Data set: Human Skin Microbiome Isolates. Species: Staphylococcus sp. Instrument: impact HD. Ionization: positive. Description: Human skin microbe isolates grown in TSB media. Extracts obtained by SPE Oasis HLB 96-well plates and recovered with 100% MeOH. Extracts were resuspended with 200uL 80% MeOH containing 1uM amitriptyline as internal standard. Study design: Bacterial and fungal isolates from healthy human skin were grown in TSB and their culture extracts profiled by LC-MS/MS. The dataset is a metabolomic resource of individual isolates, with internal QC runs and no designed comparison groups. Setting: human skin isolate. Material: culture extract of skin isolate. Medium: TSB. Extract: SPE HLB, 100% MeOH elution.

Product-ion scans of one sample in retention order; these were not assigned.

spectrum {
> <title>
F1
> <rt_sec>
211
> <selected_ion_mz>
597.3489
mass/charge  Abundance
70.0267  36
86.0610  45
116.0395  73
120.0512  35
226.1001  55
227.0845  45
296.1839  32
298.1637  53
342.1698  56
397.2368  75
455.2578  45
496.3088  100
497.3121  41
583.3190  48
}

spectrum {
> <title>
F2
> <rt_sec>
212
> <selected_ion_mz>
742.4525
mass/charge  Abundance
155.0557  56
183.1266  85
211.1244  100
231.1524  32
284.1253  28
302.1370  24
324.2164  41
399.1947  28
441.3011  82
442.3048  24
484.2885  25
512.2832  29
625.3711  30
742.4510  34
}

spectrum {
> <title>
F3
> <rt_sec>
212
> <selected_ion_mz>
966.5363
mass/charge  Abundance
263.1239  15
360.1823  100
361.1857  23
362.1886  3
381.2050  5
409.2015  17
410.2043  4
459.2534  4
480.2780  5
508.2734  21
509.2779  5
607.3443  8
}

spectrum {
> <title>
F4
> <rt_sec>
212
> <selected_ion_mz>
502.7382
mass/charge  Abundance
70.0258  20
120.0503  80
167.0572  39
302.1379  28
351.1938  23
358.6591  21
380.6717  19
407.1872  51
407.6872  24
420.1964  29
420.6982  18
429.2005  84
429.7033  50
502.7378  100
}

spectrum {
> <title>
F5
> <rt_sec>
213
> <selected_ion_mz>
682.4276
mass/charge  Abundance
86.0610  50
183.1268  57
185.1424  86
211.1243  70
213.1400  48
229.1367  51
231.1519  100
404.7189  34
441.3022  52
461.2638  36
510.7999  92
511.3010  62
567.3435  53
567.8434  45
}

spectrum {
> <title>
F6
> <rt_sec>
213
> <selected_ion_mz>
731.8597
mass/charge  Abundance
70.0264  7
120.0503  5
129.0738  5
166.0629  9
217.1138  13
226.1368  22
263.1238  100
264.1280  15
326.1589  7
340.1219  11
622.0300  6
644.0107  10
714.3818  13
715.3878  6
}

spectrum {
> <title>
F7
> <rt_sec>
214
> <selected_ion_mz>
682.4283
mass/charge  Abundance
70.0263  30
86.0606  69
183.1265  44
185.1424  90
211.1241  52
213.1406  50
229.1372  39
231.1524  100
441.3007  39
461.2613  31
510.7994  70
511.3006  49
567.3428  38
567.8435  39
}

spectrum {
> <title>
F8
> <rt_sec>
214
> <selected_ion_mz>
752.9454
mass/charge  Abundance
263.1233  33
264.1271  6
360.1819  100
361.1853  27
362.1876  4
459.2547  3
638.3513  4
751.4359  5
}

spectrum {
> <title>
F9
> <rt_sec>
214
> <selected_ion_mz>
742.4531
mass/charge  Abundance
70.0272  39
120.0500  52
155.0561  62
169.1096  86
183.1263  83
189.0649  64
197.1078  41
211.1235  100
229.1358  86
324.2147  37
338.1248  38
409.2022  39
437.1974  50
441.2992  65
}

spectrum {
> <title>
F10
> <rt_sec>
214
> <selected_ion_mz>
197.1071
mass/charge  Abundance
70.0263  43
98.0264  39
98.9413  7
100.0423  9
124.0824  69
132.9322  8
137.0415  17
141.1106  10
153.0406  33
153.1142  9
154.0476  100
169.1084  28
180.0788  9
197.1068  47
}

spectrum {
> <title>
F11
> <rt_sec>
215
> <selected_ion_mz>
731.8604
mass/charge  Abundance
70.0265  42
169.1097  96
197.1069  60
231.1505  28
245.0983  33
263.1239  100
381.2047  34
409.1990  66
508.2725  41
559.3290  30
615.8696  27
622.0273  49
630.3223  28
644.0123  39
}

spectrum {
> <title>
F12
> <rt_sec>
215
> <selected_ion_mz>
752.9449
mass/charge  Abundance
263.1235  34
264.1267  6
360.1821  100
361.1852  25
362.1879  4
638.3524  4
751.4384  6
}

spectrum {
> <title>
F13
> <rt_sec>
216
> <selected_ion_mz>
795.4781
mass/charge  Abundance
86.0609  39
183.1269  46
199.0867  33
209.0721  30
211.1248  54
231.1522  87
280.1510  63
326.1595  38
393.2424  38
421.2375  30
439.2507  35
441.3021  65
680.3929  35
795.4787  100
}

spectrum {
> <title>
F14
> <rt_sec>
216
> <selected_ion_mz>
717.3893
mass/charge  Abundance
169.1095  22
245.0963  100
246.0998  15
310.1267  16
381.2048  28
409.2016  54
410.2047  15
455.2608  16
480.2780  16
508.2736  53
509.2763  17
583.3226  52
584.3271  21
607.3435  16
}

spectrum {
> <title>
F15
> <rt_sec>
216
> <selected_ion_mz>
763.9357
mass/charge  Abundance
70.0263  7
86.0609  5
183.1265  18
211.1244  19
263.1240  30
264.1253  5
360.1819  100
361.1869  27
382.1641  6
707.3933  43
707.8938  39
708.3955  20
708.8948  8
763.9351  20
}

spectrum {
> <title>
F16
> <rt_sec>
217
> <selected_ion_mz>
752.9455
mass/charge  Abundance
195.0918  3
211.1243  3
263.1237  36
264.1265  6
360.1823  100
361.1852  26
362.1874  4
638.3521  4
751.4380  6
}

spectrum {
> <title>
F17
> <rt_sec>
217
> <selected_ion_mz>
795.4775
mass/charge  Abundance
86.0608  57
183.1264  64
189.0643  35
211.1251  56
231.1517  100
280.1505  76
326.1606  54
360.1841  33
393.2414  52
421.2397  38
439.2510  44
441.3025  44
566.3185  40
795.4791  87
}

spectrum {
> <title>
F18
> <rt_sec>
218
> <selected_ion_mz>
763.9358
mass/charge  Abundance
70.0263  8
86.0608  6
183.1267  20
211.1245  24
263.1236  29
308.1843  6
360.1821  100
361.1855  28
658.8637  6
707.3923  43
707.8932  42
708.3947  22
708.8985  7
763.9363  24
}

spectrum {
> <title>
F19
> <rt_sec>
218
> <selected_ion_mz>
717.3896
mass/charge  Abundance
70.0271  36
86.0612  36
120.0505  25
169.1090  40
171.0526  26
189.0647  53
197.1075  21
245.0967  100
246.1019  20
381.2038  26
409.2004  58
508.2726  50
583.3187  36
584.3215  28
}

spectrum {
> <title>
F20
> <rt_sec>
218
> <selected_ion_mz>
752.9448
mass/charge  Abundance
70.0264  4
263.1234  38
264.1266  6
360.1824  100
361.1850  25
362.1867  4
638.3509  4
751.4379  5
}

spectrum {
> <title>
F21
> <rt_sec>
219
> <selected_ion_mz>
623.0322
mass/charge  Abundance
289.9299  7
331.9429  14
351.9496  7
393.9631  22
413.9700  13
415.9656  12
455.9820  19
457.9773  6
475.9902  23
477.9848  38
540.0032  100
541.0073  10
558.0143  32
623.0310  88
}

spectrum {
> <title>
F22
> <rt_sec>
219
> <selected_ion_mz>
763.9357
mass/charge  Abundance
70.0263  8
86.0608  7
126.0252  6
183.1267  25
189.0651  8
211.1242  21
263.1235  25
264.1263  6
360.1818  100
361.1854  21
707.3915  43
707.8932  39
708.3950  17
763.9333  20
}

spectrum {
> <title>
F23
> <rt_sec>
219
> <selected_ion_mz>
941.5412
mass/charge  Abundance
86.0598  28
136.0477  57
155.0564  30
181.0749  43
189.0652  44
231.1506  27
292.1149  100
421.1636  96
441.3017  34
730.3790  36
730.9575  30
825.9557  26
826.4567  33
941.5347  67
}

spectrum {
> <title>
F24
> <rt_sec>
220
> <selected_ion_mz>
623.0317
mass/charge  Abundance
289.9291  7
331.9430  15
351.9497  11
393.9630  23
413.9707  14
415.9659  14
455.9826  20
457.9767  7
475.9897  25
477.9846  40
540.0037  100
541.0065  10
558.0142  34
623.0309  82
}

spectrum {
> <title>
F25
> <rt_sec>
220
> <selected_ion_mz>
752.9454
mass/charge  Abundance
70.0266  3
197.1068  3
211.1232  4
263.1239  36
264.1263  7
360.1823  100
361.1849  26
362.1887  4
638.3494  3
751.4366  4
}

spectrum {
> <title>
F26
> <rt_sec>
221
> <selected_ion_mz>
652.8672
mass/charge  Abundance
116.0395  56
120.0505  30
169.1097  58
227.0846  39
245.1010  31
310.1289  33
342.1709  53
381.2042  66
409.2015  100
410.2025  28
455.2616  41
508.2725  71
583.3218  69
584.3236  30
}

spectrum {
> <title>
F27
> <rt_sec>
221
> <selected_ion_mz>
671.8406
mass/charge  Abundance
70.0273  28
183.1258  48
211.1239  38
229.1369  29
536.2812  42
536.7796  30
600.3090  30
614.8048  35
623.3145  97
623.8149  86
624.3152  29
632.9955  26
633.3280  25
671.8394  100
}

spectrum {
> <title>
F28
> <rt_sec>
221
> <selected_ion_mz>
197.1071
mass/charge  Abundance
70.0263  48
72.0422  18
98.0266  48
98.9419  9
100.0420  13
124.0820  45
132.9294  12
141.1105  15
152.0801  11
153.0396  30
154.0480  100
155.0526  10
169.1093  36
197.1066  54
}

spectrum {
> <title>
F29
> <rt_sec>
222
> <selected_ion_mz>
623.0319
mass/charge  Abundance
289.9297  7
331.9432  13
351.9496  10
393.9632  23
413.9700  15
415.9661  13
455.9823  19
457.9782  6
475.9898  22
477.9852  38
540.0038  100
541.0068  8
558.0145  32
623.0313  84
}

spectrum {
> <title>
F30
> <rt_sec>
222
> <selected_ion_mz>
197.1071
mass/charge  Abundance
70.0266  41
72.0422  16
98.0265  41
98.9425  9
100.0437  11
111.9949  7
124.0816  47
124.9880  7
137.0438  8
141.1108  11
153.0388  15
154.0480  100
169.1102  23
197.1070  42
}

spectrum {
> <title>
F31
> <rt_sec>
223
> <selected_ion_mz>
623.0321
mass/charge  Abundance
289.9302  7
331.9432  13
351.9507  9
393.9622  23
413.9699  16
415.9655  13
455.9821  21
457.9776  8
475.9892  24
477.9847  38
540.0036  100
541.0067  9
558.0152  35
623.0318  88
}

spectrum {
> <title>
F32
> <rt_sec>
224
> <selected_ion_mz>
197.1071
mass/charge  Abundance
70.0261  52
72.0431  29
98.0267  77
98.9419  15
100.0421  12
124.0822  57
126.0506  13
136.9891  8
141.1115  19
153.0388  20
154.0482  100
169.1098  31
195.0895  7
197.1073  48
}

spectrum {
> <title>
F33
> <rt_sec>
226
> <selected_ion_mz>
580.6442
mass/charge  Abundance
70.0267  54
86.0609  71
118.0557  27
167.0561  24
169.1093  100
195.0555  28
197.1076  23
213.0676  25
231.1525  43
241.0656  19
263.1231  16
338.1252  18
424.2052  32
500.2825  23
}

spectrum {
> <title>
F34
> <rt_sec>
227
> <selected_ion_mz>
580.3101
mass/charge  Abundance
70.0266  47
86.0608  75
118.0565  31
120.0508  18
167.0579  15
169.1096  100
195.0555  24
197.1058  25
213.0671  21
231.1529  49
263.1228  25
338.1251  24
424.2058  27
500.2823  24
}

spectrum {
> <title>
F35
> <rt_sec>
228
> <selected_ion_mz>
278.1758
mass/charge  Abundance
91.0194  43
105.0374  52
117.0392  66
155.0597  38
178.0548  29
179.0622  35
191.0638  100
192.0695  25
203.0652  32
204.0724  33
205.0805  52
218.0897  69
233.1145  71
278.1757  31
}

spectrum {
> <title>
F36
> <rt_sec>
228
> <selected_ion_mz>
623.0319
mass/charge  Abundance
289.9297  7
331.9423  11
351.9505  8
393.9631  21
413.9706  15
415.9652  14
455.9821  17
457.9776  7
475.9897  21
477.9851  37
540.0041  100
541.0065  8
558.0154  32
623.0321  83
}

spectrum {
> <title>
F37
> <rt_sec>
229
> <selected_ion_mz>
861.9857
mass/charge  Abundance
70.0267  4
86.0607  6
169.1107  6
189.0647  4
231.1519  6
409.2040  7
437.1996  8
741.9460  5
812.4418  5
858.4288  15
858.9283  24
859.4308  15
859.9294  4
861.9852  100
}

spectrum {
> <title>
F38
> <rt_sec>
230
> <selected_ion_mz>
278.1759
mass/charge  Abundance
91.0195  48
105.0374  56
117.0392  57
129.0406  24
155.0596  43
178.0540  35
179.0620  36
191.0638  100
203.0652  30
204.0719  34
205.0801  49
218.0894  62
233.1145  64
278.1767  33
}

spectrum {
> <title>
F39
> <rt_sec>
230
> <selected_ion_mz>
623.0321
mass/charge  Abundance
289.9301  7
331.9437  12
351.9500  7
393.9629  22
413.9703  14
415.9655  13
455.9836  18
457.9780  6
475.9892  22
477.9854  37
540.0039  100
541.0068  9
558.0150  31
623.0315  89
}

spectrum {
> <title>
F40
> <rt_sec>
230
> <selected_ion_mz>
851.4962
mass/charge  Abundance
70.0263  15
86.0613  24
169.1096  65
183.1266  18
211.1237  36
231.1530  63
324.2181  19
338.1246  46
409.2009  50
437.1967  100
438.1995  24
441.3022  40
550.2856  39
607.3091  20
}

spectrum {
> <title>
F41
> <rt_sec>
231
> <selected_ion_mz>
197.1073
mass/charge  Abundance
70.0259  43
72.0419  19
92.9849  11
98.0265  42
100.0430  14
111.9974  11
124.0820  54
141.1102  18
148.9829  8
152.0786  10
153.0394  20
154.0477  100
169.1096  37
197.1060  36
}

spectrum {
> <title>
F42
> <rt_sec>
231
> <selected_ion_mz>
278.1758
mass/charge  Abundance
91.0194  48
105.0374  58
117.0392  63
155.0601  38
178.0546  29
179.0622  36
191.0636  100
192.0701  25
203.0646  31
204.0721  32
205.0807  50
218.0893  67
233.1142  70
278.1755  31
}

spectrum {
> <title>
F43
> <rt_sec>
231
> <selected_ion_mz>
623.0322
mass/charge  Abundance
289.9301  7
331.9427  12
351.9498  9
393.9629  21
413.9705  14
415.9655  15
455.9820  19
457.9783  7
475.9897  22
477.9854  38
540.0037  100
541.0066  9
558.0151  31
623.0315  89
}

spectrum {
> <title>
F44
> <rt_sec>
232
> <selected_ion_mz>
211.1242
mass/charge  Abundance
70.0263  71
86.0606  17
98.0264  76
114.0607  29
122.9930  15
138.0994  87
153.0401  16
154.0483  91
155.0508  14
155.1275  22
166.0988  16
183.1272  36
194.0957  13
211.1232  100
}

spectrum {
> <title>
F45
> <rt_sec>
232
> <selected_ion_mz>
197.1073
mass/charge  Abundance
70.0264  33
72.0429  9
98.0265  49
98.9420  8
100.0420  6
111.9951  6
124.0819  27
137.0436  6
141.1095  8
150.9414  7
153.0410  20
154.0477  100
169.1098  22
197.1079  23
}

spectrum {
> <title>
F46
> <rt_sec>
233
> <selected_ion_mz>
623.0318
mass/charge  Abundance
289.9293  8
331.9431  14
351.9495  10
393.9629  24
413.9710  15
415.9668  14
455.9816  21
457.9792  6
475.9893  23
477.9851  38
540.0035  100
541.0068  9
558.0143  31
623.0312  81
}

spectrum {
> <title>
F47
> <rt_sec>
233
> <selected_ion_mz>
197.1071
mass/charge  Abundance
70.0264  58
72.0425  13
98.0267  36
111.9958  11
124.0821  55
137.0431  6
141.1123  8
152.0791  7
153.0395  25
154.0487  100
155.0526  6
169.1092  23
180.0786  7
197.1062  35
}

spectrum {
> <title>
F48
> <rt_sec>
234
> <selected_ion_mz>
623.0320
mass/charge  Abundance
289.9295  7
331.9426  13
351.9506  8
393.9631  24
413.9699  15
415.9651  15
455.9825  19
457.9791  7
475.9889  21
477.9854  38
540.0038  100
541.0070  9
558.0156  33
623.0313  81
}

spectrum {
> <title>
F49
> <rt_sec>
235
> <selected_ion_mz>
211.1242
mass/charge  Abundance
70.0268  44
72.0063  14
86.0614  19
92.9873  10
98.0264  47
111.9965  12
114.0592  30
138.0997  68
153.0390  19
154.0472  100
155.0492  9
155.1278  13
183.1254  41
211.1235  76
}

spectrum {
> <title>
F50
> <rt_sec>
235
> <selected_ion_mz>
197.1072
mass/charge  Abundance
70.0266  51
72.0433  12
98.0266  67
100.0428  15
116.9562  8
124.0818  56
124.9914  8
132.9276  10
141.1100  19
153.0406  26
154.0473  100
155.0524  13
169.1090  49
197.1067  53
}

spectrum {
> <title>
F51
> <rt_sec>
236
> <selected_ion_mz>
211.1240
mass/charge  Abundance
70.0264  99
86.0613  32
98.0262  69
110.0277  10
114.0600  37
125.0425  11
130.9724  10
138.1004  76
153.0390  12
154.0477  100
155.0542  21
155.1282  14
183.1256  39
211.1240  79
}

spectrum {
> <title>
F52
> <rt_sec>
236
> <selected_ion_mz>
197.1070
mass/charge  Abundance
70.0262  34
72.0446  6
98.0272  44
100.0427  7
124.0829  46
125.0864  7
130.9711  6
132.9303  7
137.0416  10
141.1114  18
153.0388  10
154.0481  100
169.1094  32
197.1086  41
}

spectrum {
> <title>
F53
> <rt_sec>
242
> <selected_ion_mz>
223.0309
mass/charge  Abundance
98.9415  11
112.9592  9
130.9710  18
150.9988  12
157.0497  7
164.9585  8
169.0101  27
190.9793  100
191.9819  10
196.9545  13
207.0118  90
208.9916  94
209.9943  20
210.9868  10
}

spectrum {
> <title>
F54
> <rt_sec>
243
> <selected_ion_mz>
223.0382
mass/charge  Abundance
98.9442  8
115.0227  7
130.9729  14
148.9871  16
169.0122  10
189.0006  10
190.9785  69
191.9814  10
192.9798  14
207.0131  69
208.0107  8
208.9921  100
209.9926  15
210.9915  8
}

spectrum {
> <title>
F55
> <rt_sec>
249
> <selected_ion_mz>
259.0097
mass/charge  Abundance
98.9412  26
100.9582  8
112.9592  15
116.9517  6
118.9696  8
130.9727  100
148.9853  70
149.9880  7
152.9825  6
166.9523  9
166.9977  30
184.9651  8
197.1066  12
223.0281  8
}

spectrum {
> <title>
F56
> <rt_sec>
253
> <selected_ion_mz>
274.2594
mass/charge  Abundance
70.0266  3
88.0412  7
102.0559  3
106.0542  5
111.9957  2
112.9599  2
130.9729  3
148.9867  3
211.1231  2
212.2200  3
230.2352  2
256.2483  18
257.2531  3
274.2586  100
}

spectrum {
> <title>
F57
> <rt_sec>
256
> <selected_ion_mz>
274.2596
mass/charge  Abundance
88.0408  10
92.9862  5
102.0589  6
106.0529  20
117.0394  4
130.9719  11
148.9859  5
191.0610  8
205.0818  4
211.1230  5
230.2281  6
256.2487  18
274.2588  100
}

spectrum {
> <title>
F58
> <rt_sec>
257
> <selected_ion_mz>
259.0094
mass/charge  Abundance
98.9410  18
100.9602  6
112.9603  18
116.9553  7
117.0376  7
130.9726  100
148.9855  69
166.9532  13
166.9982  34
184.9678  12
185.0111  5
197.1086  5
}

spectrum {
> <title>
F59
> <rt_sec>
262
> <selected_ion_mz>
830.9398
mass/charge  Abundance
86.0608  19
129.0735  28
188.0490  19
231.0612  51
258.0906  19
302.1042  56
333.1811  50
399.1246  30
417.1373  100
418.1368  20
530.2252  64
531.2286  28
643.3132  19
717.3987  18
}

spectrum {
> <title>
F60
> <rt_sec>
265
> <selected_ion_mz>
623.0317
mass/charge  Abundance
289.9304  7
331.9421  14
351.9496  8
393.9635  24
413.9705  16
415.9650  15
455.9822  20
457.9779  8
475.9881  23
477.9849  40
540.0034  100
541.0062  8
558.0140  34
623.0311  81
}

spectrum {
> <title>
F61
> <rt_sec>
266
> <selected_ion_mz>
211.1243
mass/charge  Abundance
70.0263  55
86.0613  31
98.0259  85
114.0596  27
130.9738  18
137.0459  13
138.0999  100
153.0396  15
154.0485  83
155.0543  14
155.1274  22
166.1001  15
183.1260  53
211.1240  95
}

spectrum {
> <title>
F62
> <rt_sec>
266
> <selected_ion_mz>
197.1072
mass/charge  Abundance
70.0258  31
72.0425  12
98.0267  48
98.9415  7
100.0429  25
124.0821  32
125.0882  6
137.0437  7
141.1105  9
153.0406  16
154.0478  100
155.0522  7
169.1105  39
197.1069  46
}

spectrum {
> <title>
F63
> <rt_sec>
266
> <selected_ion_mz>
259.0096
mass/charge  Abundance
98.9412  21
112.9597  15
116.9546  6
124.0831  5
130.9730  100
134.9662  6
148.9857  75
166.9534  8
166.9980  37
184.9627  6
197.1109  8
}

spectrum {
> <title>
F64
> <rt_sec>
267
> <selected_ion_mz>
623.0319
mass/charge  Abundance
289.9297  9
331.9428  12
351.9500  10
393.9629  23
413.9708  14
415.9659  14
455.9815  20
457.9782  7
475.9893  25
477.9856  40
540.0033  100
541.0060  9
558.0137  33
623.0311  81
}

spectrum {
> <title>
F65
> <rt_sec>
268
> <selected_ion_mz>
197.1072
mass/charge  Abundance
70.0267  56
72.0439  9
98.0259  57
98.9410  9
100.0438  19
111.9966  7
124.0820  66
141.1127  14
150.9421  9
153.0395  21
154.0475  100
169.1089  32
180.0752  10
197.1075  46
}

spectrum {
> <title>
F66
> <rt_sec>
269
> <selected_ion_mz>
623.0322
mass/charge  Abundance
289.9303  8
331.9423  13
351.9498  9
393.9628  25
413.9700  15
415.9653  15
455.9821  21
457.9773  7
475.9891  23
477.9844  39
540.0033  100
541.0070  8
558.0151  34
623.0311  83
}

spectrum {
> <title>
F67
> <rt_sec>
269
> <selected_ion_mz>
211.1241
mass/charge  Abundance
70.0264  55
72.0059  12
86.0609  34
98.0260  55
114.0601  37
127.0570  12
130.9720  11
138.0995  68
153.0395  15
154.0475  100
155.1284  14
183.1278  27
194.0950  12
211.1240  90
}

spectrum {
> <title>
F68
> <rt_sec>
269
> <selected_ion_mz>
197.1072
mass/charge  Abundance
70.0262  44
72.0417  18
92.9864  7
98.0266  44
100.0440  8
111.9946  7
124.0829  41
137.0425  6
141.1110  9
153.0410  18
154.0476  100
155.0558  8
169.1091  32
197.1069  39
}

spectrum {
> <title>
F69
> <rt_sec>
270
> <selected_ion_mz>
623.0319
mass/charge  Abundance
289.9302  8
331.9431  12
351.9504  9
393.9628  25
413.9693  14
415.9659  14
455.9819  19
457.9775  7
475.9892  23
477.9852  41
540.0034  100
541.0072  9
558.0144  33
623.0316  84
}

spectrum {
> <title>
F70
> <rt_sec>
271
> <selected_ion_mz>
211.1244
mass/charge  Abundance
70.0262  76
72.0433  8
86.0609  17
92.9849  16
98.0266  100
114.0602  26
126.0502  10
138.1006  76
153.0386  14
154.0481  90
155.0525  10
155.1277  16
183.1261  39
211.1242  77
}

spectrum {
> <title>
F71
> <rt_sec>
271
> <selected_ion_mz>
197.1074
mass/charge  Abundance
70.0268  47
72.0423  18
98.0259  35
100.0434  10
124.0827  56
125.0421  6
127.0567  9
141.1104  16
150.9424  6
153.0401  16
154.0478  100
169.1100  42
180.0797  8
197.1085  30
}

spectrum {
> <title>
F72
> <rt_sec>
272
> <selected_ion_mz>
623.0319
mass/charge  Abundance
289.9295  7
331.9431  13
351.9489  9
393.9626  23
413.9698  15
415.9663  14
455.9817  19
457.9792  6
475.9893  22
477.9850  36
540.0037  100
541.0062  8
558.0145  30
623.0319  80
}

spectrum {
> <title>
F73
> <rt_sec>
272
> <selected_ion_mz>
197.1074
mass/charge  Abundance
70.0266  51
72.0411  17
98.0265  60
100.0427  15
124.0831  47
130.9770  7
137.0413  8
141.1091  14
153.0389  16
154.0479  100
155.0515  7
169.1090  42
180.0786  8
197.1065  52
}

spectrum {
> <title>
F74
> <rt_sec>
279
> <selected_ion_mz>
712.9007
mass/charge  Abundance
86.0613  40
129.0739  19
176.0134  17
189.0653  17
201.1021  52
229.1009  29
231.0619  100
247.0579  18
286.1255  23
300.1423  20
302.1041  31
399.1258  18
417.1368  48
530.2260  16
}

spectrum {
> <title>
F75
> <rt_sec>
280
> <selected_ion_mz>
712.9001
mass/charge  Abundance
86.0606  48
129.0726  31
176.0144  20
199.1592  19
201.1026  61
203.0657  17
229.1001  28
231.0617  100
247.0565  20
258.0923  21
286.1249  33
300.1418  19
302.1037  36
417.1362  48
}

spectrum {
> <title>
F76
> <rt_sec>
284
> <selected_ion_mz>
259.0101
mass/charge  Abundance
98.9425  9
100.9583  6
107.0158  5
112.9590  17
124.9906  5
130.9726  100
134.9735  6
148.9857  80
166.9532  10
166.9993  28
184.9662  7
197.1041  5
}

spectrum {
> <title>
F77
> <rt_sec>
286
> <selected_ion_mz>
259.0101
mass/charge  Abundance
98.9419  17
100.9600  6
116.9549  9
130.9729  100
131.9757  7
148.9856  88
154.0463  5
166.9529  10
166.9991  33
185.0053  6
197.1036  5
223.0251  6
}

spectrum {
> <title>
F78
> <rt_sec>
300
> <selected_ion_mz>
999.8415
mass/charge  Abundance
150.9810  13
168.9935  7
184.0869  9
212.0828  18
247.0876  13
309.1080  6
327.1165  16
344.1454  100
345.1495  23
362.0975  7
509.1620  8
608.2422  11
644.2656  5
743.3304  6
}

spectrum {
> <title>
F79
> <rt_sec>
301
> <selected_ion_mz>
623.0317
mass/charge  Abundance
289.9296  8
331.9425  12
351.9496  8
393.9629  22
413.9692  16
415.9659  14
455.9817  21
457.9793  6
475.9895  22
477.9850  40
540.0035  100
541.0048  7
558.0145  32
623.0309  82
}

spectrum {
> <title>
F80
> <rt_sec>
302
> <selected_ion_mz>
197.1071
mass/charge  Abundance
70.0261  40
72.0422  15
98.0262  53
100.0405  7
111.9942  5
124.0827  27
125.0848  5
141.1095  17
153.0406  20
154.0480  100
155.0497  7
169.1089  17
180.0781  5
197.1064  27
}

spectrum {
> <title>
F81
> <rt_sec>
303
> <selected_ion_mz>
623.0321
mass/charge  Abundance
289.9294  7
331.9420  12
351.9494  9
393.9630  24
413.9696  14
415.9658  14
455.9827  17
457.9786  7
475.9899  23
477.9853  34
540.0036  100
541.0060  10
558.0155  32
623.0316  82
}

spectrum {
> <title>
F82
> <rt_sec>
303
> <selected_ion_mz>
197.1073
mass/charge  Abundance
70.0262  33
72.0436  8
92.9858  6
98.0263  40
99.0279  6
100.0420  12
124.0832  46
126.0496  6
141.1115  16
152.0811  6
153.0401  17
154.0474  100
169.1101  29
197.1067  44
}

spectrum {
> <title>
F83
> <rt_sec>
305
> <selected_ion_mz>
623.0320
mass/charge  Abundance
289.9289  7
331.9427  13
351.9499  9
393.9630  23
413.9698  15
415.9660  14
455.9830  20
457.9790  6
475.9892  23
477.9845  39
540.0037  100
541.0067  10
558.0145  35
623.0316  86
}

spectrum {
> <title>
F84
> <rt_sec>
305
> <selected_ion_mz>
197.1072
mass/charge  Abundance
70.0264  45
72.0424  24
98.0263  37
100.0424  9
111.9954  9
124.0826  50
135.0617  6
137.0416  5
141.1133  16
153.0418  10
154.0469  100
155.0523  11
169.1091  33
197.1068  40
}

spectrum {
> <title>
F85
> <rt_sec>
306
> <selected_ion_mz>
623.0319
mass/charge  Abundance
289.9294  6
331.9429  13
351.9501  8
393.9626  24
413.9699  15
415.9662  15
455.9825  20
457.9789  7
475.9889  23
477.9849  39
540.0032  100
541.0063  9
558.0146  33
623.0316  80
}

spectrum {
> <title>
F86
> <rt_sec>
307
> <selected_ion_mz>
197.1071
mass/charge  Abundance
70.0266  32
72.0423  14
98.0264  37
100.0423  11
124.0821  40
126.0488  6
137.0433  5
141.1121  17
153.0408  10
154.0481  100
155.0535  9
169.1095  27
170.1112  4
197.1074  23
}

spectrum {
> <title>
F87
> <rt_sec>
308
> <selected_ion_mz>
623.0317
mass/charge  Abundance
289.9299  8
331.9436  15
351.9503  9
393.9630  27
413.9696  16
415.9648  14
455.9821  23
457.9775  8
475.9886  24
477.9850  40
540.0040  100
541.0082  9
558.0150  35
623.0315  77
}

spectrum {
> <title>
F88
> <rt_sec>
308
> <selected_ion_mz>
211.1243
mass/charge  Abundance
70.0266  56
72.0056  12
86.0607  41
98.0266  68
114.0604  33
126.0469  11
138.1005  49
148.9883  13
153.0403  16
154.0481  76
155.1272  14
183.1264  46
194.0961  13
211.1245  100
}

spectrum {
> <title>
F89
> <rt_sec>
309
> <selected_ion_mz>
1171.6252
mass/charge  Abundance
129.0727  24
166.0617  24
223.0882  33
370.1678  100
483.2525  19
488.2480  21
668.3757  60
669.3815  33
781.4641  51
967.5691  38
968.5754  27
1167.6332  30
1167.8729  20
1168.1329  27
}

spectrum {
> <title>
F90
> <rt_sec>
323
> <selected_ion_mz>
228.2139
mass/charge  Abundance
70.0260  6
88.0408  26
95.0515  5
102.0562  16
148.0601  6
181.0724  6
228.2141  100
}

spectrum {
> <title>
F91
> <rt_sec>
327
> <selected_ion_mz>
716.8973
mass/charge  Abundance
86.0608  36
129.0739  33
176.0140  23
199.1588  18
201.1021  49
229.0989  25
231.0615  100
247.0591  30
258.0930  23
284.1474  21
286.1239  19
302.1056  24
417.1376  36
577.5117  17
}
